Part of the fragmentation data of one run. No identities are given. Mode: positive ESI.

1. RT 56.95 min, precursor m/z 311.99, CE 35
283.88 100
246.05 54
269.93 53
248.02 27
204.03 19
247.07 13
205.93 8
211.19 6
176.94 6
210.12 5
245.07 4
249.12 4

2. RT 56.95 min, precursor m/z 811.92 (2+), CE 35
736.77 100
680.24 48
737.51 45
788.56 26
681.05 23
1165.55 20
722.99 16
666.43 14
802.21 9
1066.43 9
794.14 9
1222.60 8
1166.57 8
1164.48 7
728.22 6
793.33 5
995.48 4
1223.62 4

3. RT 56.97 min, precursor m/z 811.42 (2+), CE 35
736.78 100
680.40 57
737.47 33
788.59 20
1165.55 14
722.87 13
1164.72 10
666.23 8
1066.50 7
1222.65 6
794.15 6
1166.50 6
793.32 5
728.27 5
1065.46 5
802.17 5
1223.68 4
995.52 4

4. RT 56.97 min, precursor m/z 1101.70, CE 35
665.28 100
1083.55 33
647.19 26
1043.49 20
485.24 18
607.30 9
486.21 8
970.46 7
891.30 7
892.39 6
988.38 5
339.15 4
504.30 4
637.28 3
834.30 3

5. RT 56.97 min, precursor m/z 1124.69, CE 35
1066.60 100
1065.61 95
1105.64 24
1106.62 24
994.54 8
995.57 7
1095.62 4
1037.65 4
1096.60 4
1038.74 4

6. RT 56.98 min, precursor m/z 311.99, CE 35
283.99 100
246.09 52
269.96 51
248.07 26
204.11 19
247.09 16
283.10 14
205.97 8
211.14 6
269.16 6
177.05 5
245.23 5
210.08 5
209.11 4

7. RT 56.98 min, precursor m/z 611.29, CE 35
449.22 100
398.25 87
397.26 42
448.15 41
578.30 26
450.22 19
399.34 15
437.17 13
195.14 13
366.27 12
369.19 10
579.30 7
436.17 7
196.12 6
236.17 5
365.29 5
368.25 4
237.10 4

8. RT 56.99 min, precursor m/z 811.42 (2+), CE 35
736.73 100
680.09 40
1164.55 14
666.08 11
788.59 10
722.64 10
1165.61 9
787.86 8
793.15 7
680.94 6
1065.54 6
1221.60 6
1222.55 4
801.73 4
727.72 4
793.92 4
994.50 3

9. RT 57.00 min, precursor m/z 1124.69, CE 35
1066.63 100
1065.65 79
1106.65 24
1105.68 17
994.59 7
995.58 7
1038.61 4
1095.63 4
1096.69 3

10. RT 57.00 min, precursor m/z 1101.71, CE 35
665.34 100
647.35 30
1083.67 29
1043.42 20
485.33 14
607.20 10
891.42 8
892.31 8
970.38 7
486.36 6
339.13 5
988.55 5
504.19 5
514.28 4
619.47 3
637.31 3
598.33 3

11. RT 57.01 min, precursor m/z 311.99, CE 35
284.01 100
246.06 57
270.04 49
248.07 33
203.95 21
283.22 17
247.08 16
206.09 9
245.28 8
211.13 7
177.13 7
269.09 5
210.13 5
249.13 4
209.20 4
242.12 3

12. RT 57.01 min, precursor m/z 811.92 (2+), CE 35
737.06 100
680.22 34
680.99 26
737.92 15
1165.54 12
789.05 11
793.67 9
788.34 9
666.99 8
722.86 7
1166.57 7
1164.57 7
723.58 7
794.70 7
1066.53 6
666.24 5
802.21 5
1223.54 5

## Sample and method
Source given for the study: Brassica oleracea var. capitata
Acquired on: LTQ-FT (Thermo Fisher Scientific)
Run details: tissue: leaf; treatment: 0t compost; cultivar: YR Seisyun; organism: Brassica oleracea var. capitata
Data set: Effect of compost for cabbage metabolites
